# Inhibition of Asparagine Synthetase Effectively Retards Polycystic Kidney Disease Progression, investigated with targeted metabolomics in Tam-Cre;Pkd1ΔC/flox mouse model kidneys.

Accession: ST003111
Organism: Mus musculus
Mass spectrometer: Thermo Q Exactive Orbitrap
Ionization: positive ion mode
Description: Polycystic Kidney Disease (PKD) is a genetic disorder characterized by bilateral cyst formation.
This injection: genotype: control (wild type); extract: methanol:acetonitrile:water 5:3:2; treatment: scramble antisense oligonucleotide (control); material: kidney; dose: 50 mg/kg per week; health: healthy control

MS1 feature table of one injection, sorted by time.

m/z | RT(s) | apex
613.086 | 144 | 1.5e5
339.253 | 144 | 1.4e5
818.062 | 144 | 9.8e4
585.387 | 144 | 9.1e4
554.719 | 144 | 8.7e4
207.017 | 144 | 7.1e4
528.411 | 144 | 1.1e6
227.128 | 144 | 5.1e5
384.311 | 144 | 5.0e5
382.295 | 144 | 3.5e5
377.209 | 144 | 3.5e5
598.411 | 144 | 1.5e5
111.522 | 144 | 1.4e5
505.390 | 144 | 1.3e5
820.621 | 144 | 1.1e5
629.748 | 144 | 1.1e5
591.393 | 144 | 8.6e4
600.063 | 144 | 8.5e4
288.199 | 144 | 5.0e5
566.400 | 144 | 4.4e5
372.347 | 144 | 4.3e5
362.215 | 144 | 2.5e5
568.878 | 144 | 1.7e5
533.366 | 144 | 1.7e5
661.411 | 144 | 1.1e5
568.387 | 144 | 8.6e4
90.008 | 144 | 8.6e4
140.082 | 144 | 2.0e6
87.092 | 144 | 1.2e6
484.384 | 144 | 9.2e5
128.118 | 144 | 8.8e5
452.373 | 144 | 5.5e5
98.071 | 144 | 4.2e5
100.063 | 144 | 3.1e5
286.310 | 144 | 2.8e5
96.056 | 144 | 2.4e5
100.040 | 144 | 2.1e5
639.398 | 144 | 1.7e5
546.865 | 144 | 1.7e5
138.066 | 144 | 1.7e5
489.340 | 144 | 1.7e5
583.736 | 144 | 1.6e5
108.068 | 144 | 1.6e5
569.060 | 144 | 1.5e5
135.079 | 144 | 1.4e5
152.082 | 144 | 1.2e5
570.712 | 144 | 9.7e4
585.722 | 144 | 9.4e4
546.374 | 144 | 9.2e4
279.159 | 145 | 8.0e5
544.387 | 145 | 6.6e5
149.023 | 145 | 2.7e5
617.385 | 145 | 2.0e5
736.484 | 145 | 1.9e5
158.096 | 145 | 1.5e5
205.086 | 145 | 1.1e5
524.360 | 145 | 8.3e4
206.167 | 145 | 7.8e4
745.594 | 145 | 7.2e4
692.458 | 145 | 2.5e5
524.852 | 145 | 1.9e5
373.351 | 145 | 1.1e5
539.709 | 145 | 1.0e5
522.374 | 145 | 6.2e5
146.980 | 145 | 5.2e5
595.372 | 145 | 2.4e5
195.174 | 145 | 1.9e5
502.348 | 145 | 1.3e5
258.243 | 145 | 1.2e5
554.385 | 145 | 1.2e5
431.755 | 145 | 6.9e4
74.096 | 146 | 1.3e6
500.361 | 146 | 8.0e5
648.432 | 146 | 5.1e5
177.164 | 146 | 3.3e5
502.839 | 146 | 2.8e5
573.358 | 146 | 2.3e5
480.336 | 146 | 1.1e5
525.034 | 146 | 9.2e4
556.037 | 146 | 7.2e4
407.756 | 146 | 6.7e4
478.348 | 146 | 7.4e5
604.406 | 146 | 6.3e5
480.826 | 146 | 3.0e5
551.345 | 146 | 1.4e5
553.823 | 146 | 7.3e4
99.055 | 146 | 2.3e6
161.082 | 146 | 2.7e5
371.277 | 146 | 2.2e5
478.293 | 146 | 1.8e5
327.251 | 146 | 1.3e5
609.361 | 146 | 8.2e4
560.379 | 147 | 8.1e5
456.335 | 147 | 7.8e5
239.664 | 147 | 4.1e5
366.321 | 147 | 3.4e5
458.813 | 147 | 3.0e5
305.269 | 147 | 1.2e5
565.335 | 147 | 1.2e5
349.295 | 147 | 1.2e5
371.101 | 147 | 8.9e4
434.322 | 147 | 3.6e5
850.610 | 147 | 1.4e5
530.288 | 147 | 1.4e5
614.448 | 147 | 1.3e5
424.327 | 147 | 8.1e4
111.522 | 147 | 7.9e4
706.474 | 147 | 7.8e4
520.362 | 147 | 7.0e4
516.353 | 147 | 7.6e5
436.799 | 147 | 2.9e5
521.309 | 147 | 2.0e5
570.421 | 147 | 1.6e5
160.112 | 147 | 1.0e5
727.500 | 147 | 7.1e4
478.322 | 148 | 1.3e6
380.301 | 148 | 2.0e5
766.532 | 148 | 9.9e4
367.325 | 148 | 7.6e4
414.786 | 148 | 7.5e4
472.327 | 148 | 9.2e5
502.293 | 148 | 8.2e5
477.282 | 148 | 3.1e5
762.558 | 148 | 3.1e5
526.395 | 148 | 2.2e5
722.505 | 148 | 1.9e5
322.295 | 148 | 1.8e5
524.275 | 148 | 9.2e4
385.256 | 148 | 8.6e4
705.487 | 148 | 8.4e4
283.263 | 148 | 7.8e4
668.469 | 148 | 6.9e4
482.369 | 148 | 2.3e5
683.474 | 148 | 1.7e5
618.421 | 148 | 1.2e5
414.358 | 148 | 9.5e4
432.257 | 148 | 8.8e4
428.301 | 148 | 6.2e5
718.532 | 148 | 3.6e5
433.256 | 148 | 2.8e5
678.479 | 148 | 2.4e5
438.343 | 148 | 2.4e5
315.174 | 148 | 1.9e5
661.461 | 148 | 1.7e5
487.324 | 148 | 1.2e5
336.274 | 148 | 9.1e4
723.487 | 148 | 7.9e4
425.215 | 149 | 4.6e5
634.453 | 149 | 2.6e5
399.272 | 149 | 2.2e5
443.298 | 149 | 2.0e5
398.363 | 149 | 1.4e5
440.385 | 149 | 1.2e5
639.409 | 149 | 8.1e4
820.500 | 149 | 8.0e4
674.505 | 149 | 3.6e5
394.316 | 149 | 1.9e5
639.448 | 149 | 1.7e5
355.245 | 149 | 1.7e5
574.395 | 149 | 1.4e5
679.461 | 149 | 6.9e4
590.426 | 149 | 4.2e5
617.434 | 149 | 2.6e5
384.274 | 149 | 1.6e5
389.230 | 149 | 1.2e5
350.290 | 149 | 1.1e5
732.448 | 149 | 7.2e4
630.479 | 150 | 5.3e5
530.369 | 150 | 1.2e5
619.912 | 150 | 8.5e4
546.400 | 150 | 4.8e5
595.421 | 150 | 2.9e5
551.356 | 150 | 1.3e5
597.899 | 150 | 9.6e4
182.985 | 150 | 7.1e5
586.453 | 150 | 5.5e5
101.071 | 150 | 8.0e5
502.374 | 150 | 4.9e5
573.408 | 150 | 3.3e5
637.494 | 150 | 3.2e5
507.329 | 150 | 1.7e5
591.408 | 150 | 1.0e5
486.343 | 150 | 9.9e4
659.476 | 150 | 9.3e4
542.426 | 151 | 5.9e5
458.348 | 151 | 4.1e5
463.303 | 151 | 2.5e5
575.886 | 151 | 1.1e5
547.382 | 151 | 1.1e5
328.385 | 151 | 8.1e4
99.014 | 151 | 7.5e4
352.231 | 151 | 4.5e5
190.135 | 151 | 4.4e5
414.321 | 151 | 2.7e5
419.277 | 151 | 2.0e5
163.112 | 151 | 8.5e4
285.334 | 151 | 1.5e6
498.400 | 151 | 7.3e5
551.395 | 151 | 4.8e5
408.257 | 151 | 2.5e5
553.873 | 151 | 1.9e5
370.295 | 151 | 1.1e5
503.356 | 151 | 1.1e5
270.316 | 151 | 9.9e4
442.316 | 151 | 8.1e4
375.251 | 151 | 7.6e4
111.522 | 151 | 6.8e4
529.382 | 151 | 5.0e5
454.374 | 151 | 4.3e5
531.860 | 151 | 2.1e5
459.329 | 151 | 1.7e5
81.045 | 152 | 2.0e6
214.217 | 152 | 7.5e4
507.369 | 152 | 6.0e5
410.348 | 152 | 2.9e5
509.847 | 152 | 2.2e5
415.303 | 152 | 1.6e5
366.321 | 153 | 2.5e5
463.131 | 153 | 1.7e5
371.277 | 153 | 1.3e5
480.157 | 153 | 9.3e4
349.295 | 153 | 8.9e4
485.356 | 153 | 7.4e5
487.833 | 153 | 2.8e5
166.134 | 153 | 8.0e4
322.295 | 153 | 1.9e5
327.251 | 153 | 1.7e5
342.337 | 153 | 1.3e5
305.269 | 153 | 1.2e5
714.214 | 153 | 9.6e4
855.207 | 153 | 7.6e4
463.343 | 153 | 7.8e5
850.251 | 153 | 4.2e5
465.820 | 153 | 2.6e5
817.559 | 153 | 7.9e4
111.020 | 154 | 7.4e5
384.257 | 154 | 1.2e5
864.626 | 154 | 1.4e5
111.522 | 154 | 8.7e4
441.330 | 154 | 4.0e5
443.807 | 154 | 2.6e5
302.215 | 154 | 1.9e5
553.390 | 154 | 6.7e5
224.056 | 154 | 3.6e5
853.250 | 154 | 1.3e5
820.600 | 155 | 1.8e5
533.415 | 155 | 7.6e4
421.794 | 155 | 7.6e4
228.232 | 155 | 7.0e4
668.469 | 155 | 7.0e4
776.575 | 155 | 2.9e5
569.364 | 155 | 9.4e4
576.466 | 155 | 9.1e4
122.071 | 156 | 5.6e5
151.098 | 156 | 2.7e5
107.061 | 156 | 2.5e5
646.455 | 156 | 1.0e5
112.063 | 156 | 8.1e4
378.321 | 156 | 3.7e5
528.309 | 156 | 7.3e4
556.442 | 156 | 2.3e6
654.332 | 156 | 1.0e6
732.549 | 156 | 5.9e5
532.411 | 156 | 4.8e5
637.305 | 156 | 4.5e5
561.397 | 156 | 4.1e5
659.288 | 156 | 3.2e5
788.523 | 156 | 2.4e5
680.348 | 156 | 1.4e5
737.503 | 156 | 1.2e5
577.371 | 156 | 1.2e5
682.364 | 156 | 1.2e5
624.442 | 156 | 8.7e4
218.130 | 156 | 7.5e4
782.061 | 156 | 7.0e4
688.521 | 157 | 8.5e5
202.135 | 157 | 5.4e5
851.252 | 157 | 2.7e5
693.476 | 157 | 1.3e5
368.352 | 157 | 1.2e5
602.429 | 157 | 1.1e5
795.575 | 157 | 9.0e4
201.127 | 157 | 8.6e4
531.408 | 157 | 1.3e6
517.371 | 157 | 5.3e5
852.250 | 157 | 2.4e5
554.393 | 157 | 2.3e5
489.319 | 157 | 8.5e4
644.495 | 157 | 1.2e6
473.345 | 157 | 1.0e6
649.450 | 157 | 1.7e5
99.014 | 157 | 1.1e5
789.526 | 157 | 9.9e4
496.421 | 157 | 8.4e4
451.363 | 157 | 7.5e4
665.424 | 157 | 6.8e4
398.233 | 157 | 4.6e5
100.063 | 157 | 3.3e5
580.416 | 157 | 1.6e5
407.279 | 157 | 1.2e5
840.588 | 157 | 7.2e4
600.468 | 158 | 1.6e6
429.319 | 158 | 1.6e6
363.310 | 158 | 5.5e5
605.424 | 158 | 2.5e5
558.403 | 158 | 1.9e5
452.395 | 158 | 9.9e4
819.069 | 158 | 8.5e4
66.719 | 158 | 7.6e4
380.337 | 158 | 2.1e6
111.020 | 158 | 7.6e5
195.123 | 158 | 1.2e5
407.337 | 158 | 1.2e5
564.429 | 158 | 8.2e4
70.065 | 158 | 3.1e5
152.118 | 158 | 1.3e5
558.448 | 158 | 1.3e5
114.103 | 158 | 1.1e5
408.368 | 158 | 1.1e5
562.401 | 158 | 1.1e5
536.390 | 159 | 2.1e5
569.385 | 159 | 1.1e5
405.264 | 159 | 9.5e4
304.300 | 159 | 7.0e5
478.293 | 159 | 2.1e5
427.245 | 159 | 1.6e5
518.374 | 159 | 1.5e5
368.425 | 159 | 1.3e5
422.290 | 159 | 1.1e5
514.377 | 159 | 2.0e5
516.854 | 159 | 8.3e4
140.082 | 160 | 1.6e6
87.092 | 160 | 1.6e6
128.118 | 160 | 1.3e6
97.076 | 160 | 9.6e5
126.103 | 160 | 8.9e5
123.079 | 160 | 8.4e5
101.035 | 160 | 7.8e5
112.087 | 160 | 5.2e5
95.061 | 160 | 4.9e5
136.087 | 160 | 3.0e5
131.082 | 160 | 3.0e5
138.103 | 160 | 2.5e5
88.076 | 160 | 2.4e5
125.071 | 160 | 2.0e5
96.056 | 160 | 1.7e5
160.074 | 160 | 1.7e5
101.108 | 160 | 1.5e5
72.044 | 160 | 1.4e5
169.145 | 160 | 1.4e5
149.095 | 160 | 9.4e4
164.101 | 160 | 9.2e4
162.090 | 160 | 8.1e4
141.066 | 160 | 8.0e4
492.364 | 160 | 1.7e5
111.522 | 160 | 8.0e4
494.841 | 160 | 7.4e4
146.980 | 160 | 6.7e5
90.008 | 160 | 6.6e4
470.350 | 160 | 1.4e5
363.310 | 161 | 6.1e5
381.340 | 161 | 4.3e5
472.828 | 161 | 8.0e4
385.292 | 161 | 1.3e6
99.013 | 161 | 7.1e4
336.311 | 161 | 1.7e6
341.266 | 161 | 1.3e6
319.284 | 161 | 9.4e5
364.342 | 161 | 1.3e5
362.327 | 162 | 1.3e5
175.098 | 162 | 1.6e5
200.093 | 162 | 1.5e5
174.090 | 162 | 1.0e5
96.068 | 162 | 2.8e5
115.087 | 162 | 1.4e5
702.537 | 162 | 1.4e5
86.097 | 162 | 7.9e4
354.246 | 163 | 5.4e5
297.240 | 163 | 1.0e5
829.555 | 163 | 4.4e5
454.389 | 163 | 5.4e5
658.510 | 163 | 4.4e5
427.245 | 163 | 1.0e5
216.151 | 163 | 8.6e4
663.466 | 163 | 8.1e4
746.563 | 163 | 7.7e4
510.400 | 163 | 7.0e4
778.575 | 164 | 2.0e5
844.526 | 164 | 9.0e4
814.633 | 164 | 7.0e4
360.362 | 164 | 1.5e6
614.484 | 164 | 1.3e6
300.272 | 164 | 3.4e5
430.389 | 164 | 3.3e5
619.439 | 164 | 2.1e5
88.066 | 164 | 1.1e5
90.067 | 164 | 8.8e4
466.374 | 164 | 8.7e4
471.329 | 164 | 7.8e4
575.413 | 164 | 2.8e5
